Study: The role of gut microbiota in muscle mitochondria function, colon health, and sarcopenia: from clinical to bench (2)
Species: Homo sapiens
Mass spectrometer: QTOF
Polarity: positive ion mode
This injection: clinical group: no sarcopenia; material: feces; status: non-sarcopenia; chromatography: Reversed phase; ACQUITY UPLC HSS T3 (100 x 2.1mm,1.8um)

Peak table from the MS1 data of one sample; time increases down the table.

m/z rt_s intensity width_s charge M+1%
314.269 489 6.3e2 30 - -
95.086 489 3.5e2 5 - -
315.195 489 3.0e2 2 - -
355.284 490 6.1e2 6 - -
394.070 491 5.0e2 2 - -
351.253 491 3.2e2 3 - -
107.967 492 3.9e2 6 - -
295.190 492 5.6e2 14 - -
487.339 492 4.0e2 4 - -
291.193 492 2.7e2 4 - -
418.388 494 9.3e2 4 - -
157.975 494 7.0e2 34 - -
340.285 494 5.8e2 2 - -
363.178 494 4.7e2 3 - -
158.997 494 3.0e2 5 - -
331.227 495 1.1e3 3 - -
193.122 495 4.9e2 6 - -
411.274 495 3.7e2 2 - -
95.086 495 3.3e2 4 - -
333.242 495 4.9e2 9 - -
313.237 495 4.6e2 3 - -
219.174 495 4.4e2 2 - -
81.070 496 3.5e2 3 - -
865.531 496 1.2e3 2 - -
500.259 496 9.4e2 5 - -
929.479 497 1.0e3 4 1 56
94.041 497 3.5e2 25 - -
889.487 498 3.9e2 2 - -
490.245 498 3.7e2 4 - -
410.326 498 1.1e3 4 - -
375.289 498 8.6e2 4 - -
339.267 498 7.7e2 5 - -
409.235 499 4.4e2 6 - -
867.521 499 4.9e2 3 - -
373.234 499 3.5e2 3 - -
783.574 500 1.3e3 2 1 43
424.342 501 9.3e2 5 - -
373.273 501 8.6e2 3 - -
355.263 501 6.5e2 2 - -
803.539 501 5.2e2 2 - -
830.640 501 3.7e2 2 - -
476.305 501 8.0e2 3 - -
339.251 501 6.8e2 2 - -
472.341 501 5.5e2 9 - -
477.311 501 4.7e2 3 - -
897.675 502 6.6e2 2 - -
432.243 502 4.6e2 2 - -
301.252 502 6.2e2 4 - -
331.227 502 6.2e2 4 - -
305.173 502 5.8e2 3 - -
377.266 503 1.1e3 4 - -
319.262 503 8.0e2 4 - -
355.284 503 6.8e2 3 - -
411.273 503 3.2e2 4 - -
373.235 503 5.1e2 3 - -
462.307 503 4.4e2 2 - -
298.244 503 2.6e2 5 - -
295.226 504 4.2e2 23 - -
427.357 504 3.5e2 2 - -
314.269 504 8.1e2 24 - -
281.247 504 7.4e2 26 - -
328.248 504 2.8e2 5 - -
428.300 505 9.2e2 4 - -
311.221 505 3.2e2 9 - -
415.210 505 2.8e2 5 - -
467.240 506 4.2e2 4 - -
362.266 506 4.1e2 2 - -
101.950 506 1.0e3 25 - -
256.964 506 9.1e2 19 - -
340.285 506 4.1e2 2 - -
335.218 507 4.3e2 28 - -
338.968 507 3.3e2 2 - -
356.352 507 1.1e3 5 - -
426.285 507 9.9e2 4 1 29
332.279 508 3.6e2 12 - -
130.160 508 3.6e2 41 - -
309.242 509 7.4e2 3 - -
349.235 509 3.7e2 2 - -
454.292 510 4.8e2 3 - -
415.320 510 4.4e2 2 - -
473.325 510 1.1e3 4 1 33
340.284 511 3.4e2 2 - -
415.210 511 9.2e2 4 - -
163.133 511 4.6e2 15 - -
391.246 511 4.4e2 12 - -
475.341 511 3.9e2 15 - -
331.227 511 3.9e2 2 - -
437.192 512 5.9e2 3 - -
228.129 512 4.0e2 25 - -
142.976 512 5.2e2 29 - -
180.979 513 1.1e3 41 - -
280.263 513 4.0e2 4 - -
124.024 513 7.0e2 55 - -
321.240 513 5.3e2 40 - -
515.334 513 5.2e2 18 - -
311.221 513 3.3e2 7 - -
338.968 513 3.1e2 4 - -
421.292 514 6.7e2 4 - -
303.268 514 5.3e2 4 - -
298.245 514 3.5e2 4 - -
411.274 515 8.1e2 3 - -
395.277 515 5.7e2 6 - -
233.154 515 8.0e2 3 - -
157.017 516 6.2e2 31 - -
601.420 516 3.0e2 6 - -
291.194 516 3.1e2 5 - -
98.961 517 2.6e2 3 - -
157.975 517 6.8e2 56 - -
337.235 517 6.7e2 40 - -
439.356 518 6.5e2 4 - -
409.256 518 2.9e2 2 - -
245.151 519 9.1e2 4 - -
332.278 519 3.8e2 7 - -
333.203 520 5.6e2 21 - -
293.210 520 4.2e2 21 - -
391.245 520 3.4e2 2 - -
351.214 520 2.8e2 5 - -
219.138 520 6.9e2 4 - -
465.282 521 4.2e2 11 - -
531.329 521 3.8e2 2 - -
379.282 521 3.8e2 4 - -
374.363 521 3.2e2 3 - -
400.342 522 1.1e3 5 - -
437.287 522 5.5e2 4 - -
341.247 522 4.0e2 2 - -
217.195 523 7.7e2 4 - -
441.336 524 9.5e2 10 - -
262.982 524 4.6e2 23 - -
94.041 525 3.8e2 9 - -
459.346 525 7.8e2 8 1 34
517.349 526 1.2e3 7 1 36
267.233 526 3.7e2 3 - -
496.339 526 6.0e2 4 - -
249.222 526 6.0e2 3 - -
425.220 526 5.7e2 4 - -
601.419 526 5.4e2 36 - -
442.339 526 2.9e2 8 - -
599.408 527 5.7e2 8 - -
95.086 527 4.3e2 10 - -
158.964 528 3.2e2 3 - -
600.416 528 1.1e3 25 - -
293.210 528 2.4e2 3 - -
501.354 529 1.1e3 10 1 29
425.341 529 7.6e2 19 - -
431.238 529 4.9e2 6 - -
455.191 529 3.4e2 2 - -
376.164 530 6.0e2 3 - -
443.351 530 9.3e2 17 - -
411.274 530 3.6e2 5 - -
85.029 531 3.4e2 2 - -
449.230 531 1.2e3 9 1 27
275.164 531 7.1e2 3 - -
215.143 531 6.6e2 4 - -
293.174 531 4.0e2 4 - -
456.332 531 2.5e2 3 - -
385.226 532 8.0e2 3 - -
269.248 532 7.2e2 3 - -
300.240 532 4.2e2 5 - -
334.245 532 3.2e2 5 - -
217.195 533 4.2e2 7 - -
369.263 533 6.7e2 3 - -
409.256 533 4.8e2 2 - -
158.964 533 2.8e2 3 - -
279.232 534 9.6e2 18 - -
444.355 534 2.8e2 8 - -
457.331 536 1.1e3 4 1 30
475.341 536 1.1e3 5 - -
303.267 537 5.4e2 3 - -
421.288 537 4.3e2 4 - -
94.041 537 3.7e2 10 - -
80.949 537 3.1e2 5 - -
375.253 538 7.4e2 5 - -
130.160 538 3.6e2 33 - -
167.106 538 5.3e2 5 - -
431.221 538 3.2e2 2 - -
295.226 538 3.2e2 9 - -
99.081 539 7.1e2 4 - -
480.308 539 4.0e2 2 - -
393.262 539 8.7e2 7 - -
335.219 540 7.0e2 4 - -
207.159 540 2.7e2 5 - -
526.431 540 2.3e2 4 - -
477.354 540 3.3e2 2 - -
367.284 541 8.4e2 7 - -
438.295 542 4.0e2 2 - -
343.263 543 7.7e2 3 - -
427.358 543 6.8e2 6 - -
452.321 543 6.2e2 14 - -
245.227 543 3.8e2 4 - -
263.237 544 8.1e2 4 - -
396.310 544 4.5e2 2 - -
95.086 544 4.3e2 20 - -
457.277 544 4.1e2 19 - -
414.321 544 4.3e2 4 - -
618.426 545 9.6e2 3 1 51
389.267 546 4.7e2 10 - -
397.295 547 4.1e2 5 - -
158.964 548 3.0e2 6 - -
428.300 548 5.8e2 4 - -
377.269 550 5.0e2 2 - -
